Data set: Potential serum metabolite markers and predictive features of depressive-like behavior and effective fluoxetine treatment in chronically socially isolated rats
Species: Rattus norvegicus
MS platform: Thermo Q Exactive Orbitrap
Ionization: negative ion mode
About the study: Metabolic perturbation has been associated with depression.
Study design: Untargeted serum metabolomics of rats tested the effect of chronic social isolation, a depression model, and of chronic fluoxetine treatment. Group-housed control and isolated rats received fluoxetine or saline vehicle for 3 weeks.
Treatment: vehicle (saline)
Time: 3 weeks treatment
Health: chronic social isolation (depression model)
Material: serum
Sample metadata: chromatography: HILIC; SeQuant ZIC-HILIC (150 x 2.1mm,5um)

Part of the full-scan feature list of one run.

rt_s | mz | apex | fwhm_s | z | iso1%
597 | 540.330 | 2.4e5 | 29 | - | -
597 | 131.073 | 1.3e5 | 350 | - | -
597 | 568.362 | 8.4e4 | 29 | - | -
597 | 564.331 | 6.7e4 | 39 | - | -
597 | 92.976 | 4.1e4 | 62 | - | -
600 | 175.026 | 3.5e5 | 19 | - | -
600 | 188.094 | 3.2e5 | 10 | - | -
600 | 293.114 | 2.0e5 | 13 | - | -
600 | 88.005 | 3.0e4 | 65 | - | -
600 | 138.032 | 2.8e4 | 23 | - | -
603 | 248.054 | 3.2e5 | 16 | - | -
603 | 225.042 | 2.2e5 | 13 | - | -
603 | 325.997 | 2.0e5 | 13 | - | -
603 | 179.047 | 1.9e5 | 23 | - | -
603 | 102.057 | 1.5e5 | 10 | - | -
603 | 129.068 | 1.2e5 | 16 | - | -
603 | 89.048 | 1.1e5 | 29 | - | -
603 | 145.015 | 1.1e5 | 19 | - | -
603 | 278.981 | 1.0e5 | 19 | - | -
603 | 178.881 | 7.0e4 | 39 | - | -
603 | 309.130 | 6.6e4 | 13 | - | -
603 | 243.135 | 5.3e4 | 23 | - | -
603 | 142.052 | 3.7e4 | 23 | - | -
603 | 111.010 | 3.3e4 | 46 | - | -
603 | 167.953 | 3.0e4 | 23 | - | -
607 | 129.057 | 3.9e5 | 228 | - | -
607 | 73.030 | 3.3e5 | 16 | - | -
607 | 99.010 | 2.6e5 | 19 | - | -
607 | 115.041 | 2.0e5 | 32 | - | -
607 | 97.030 | 2.0e5 | 13 | - | -
607 | 107.036 | 1.6e5 | 13 | - | -
607 | 72.993 | 1.5e5 | 23 | - | -
607 | 306.999 | 1.4e5 | 23 | - | -
607 | 99.046 | 1.2e5 | 13 | - | -
607 | 87.046 | 1.1e5 | 10 | - | -
607 | 267.072 | 1.1e5 | 19 | - | -
607 | 137.025 | 1.0e5 | 49 | - | -
607 | 272.097 | 1.0e5 | 10 | - | -
607 | 115.005 | 8.9e4 | 29 | - | -
607 | 366.109 | 8.3e4 | 16 | - | -
607 | 73.018 | 8.2e4 | 19 | - | -
607 | 82.030 | 8.1e4 | 13 | - | -
607 | 646.523 | 8.0e4 | 13 | - | -
607 | 221.031 | 7.7e4 | 23 | - | -
607 | 114.950 | 7.6e4 | 19 | - | -
607 | 60.017 | 6.3e4 | 13 | - | -
607 | 124.009 | 5.8e4 | 29 | - | -
607 | 255.072 | 5.5e4 | 16 | - | -
607 | 133.052 | 5.5e4 | 29 | - | -
607 | 132.031 | 4.7e4 | 29 | - | -
610 | 177.041 | 4.3e5 | 39 | - | -
610 | 126.937 | 4.3e5 | 32 | - | -
610 | 294.119 | 3.3e5 | 16 | - | -
610 | 367.105 | 3.2e5 | 23 | 1 | 16
610 | 223.046 | 2.9e5 | 29 | - | -
610 | 122.026 | 1.5e5 | 23 | - | -
610 | 224.974 | 1.4e5 | 16 | - | -
610 | 129.021 | 1.3e5 | 33 | - | -
610 | 117.057 | 1.0e5 | 1089 | - | -
610 | 89.003 | 1.0e5 | 85 | - | -
610 | 101.022 | 9.3e4 | 16 | - | -
610 | 319.984 | 9.2e4 | 23 | - | -
610 | 300.076 | 9.1e4 | 19 | - | -
610 | 412.031 | 8.4e4 | 16 | - | -
610 | 131.047 | 8.3e4 | 29 | - | -
610 | 118.052 | 7.9e4 | 29 | - | -
610 | 198.024 | 7.6e4 | 59 | - | -
610 | 308.996 | 7.0e4 | 26 | - | -
610 | 89.016 | 6.2e4 | 19 | - | -
610 | 219.015 | 5.4e4 | 39 | - | -
610 | 148.045 | 4.7e4 | 26 | - | -
610 | 265.148 | 4.6e4 | 23 | - | -
613 | 315.093 | 3.2e5 | 19 | - | -
613 | 285.083 | 2.0e5 | 16 | - | -
613 | 293.049 | 2.0e5 | 26 | - | -
613 | 342.957 | 9.6e4 | 29 | - | -
613 | 340.960 | 7.6e4 | 26 | - | -
613 | 163.026 | 6.8e4 | 42 | - | -
613 | 162.895 | 6.2e4 | 29 | - | -
613 | 195.052 | 5.4e4 | 32 | - | -
613 | 253.057 | 5.4e4 | 19 | - | -
613 | 221.067 | 5.4e4 | 19 | - | -
613 | 144.068 | 4.7e4 | 72 | - | -
613 | 329.109 | 4.3e4 | 13 | - | -
613 | 114.021 | 4.1e4 | 36 | - | -
616 | 277.051 | 4.5e5 | 10 | - | -
616 | 259.986 | 4.3e5 | 13 | - | -
616 | 117.021 | 3.6e5 | 26 | - | -
616 | 147.031 | 3.5e5 | 16 | - | -
616 | 302.073 | 3.5e5 | 10 | - | -
616 | 116.908 | 1.8e5 | 36 | - | -
616 | 102.958 | 1.6e5 | 20 | - | -
616 | 96.010 | 8.4e4 | 52 | - | -
616 | 293.176 | 6.8e4 | 52 | - | -
616 | 241.926 | 5.9e4 | 10 | - | -
616 | 160.898 | 5.4e4 | 72 | - | -
616 | 144.031 | 5.4e4 | 46 | - | -
616 | 120.014 | 5.3e4 | 33 | - | -
616 | 390.870 | 4.7e4 | 23 | - | -
616 | 163.062 | 4.7e4 | 10 | - | -
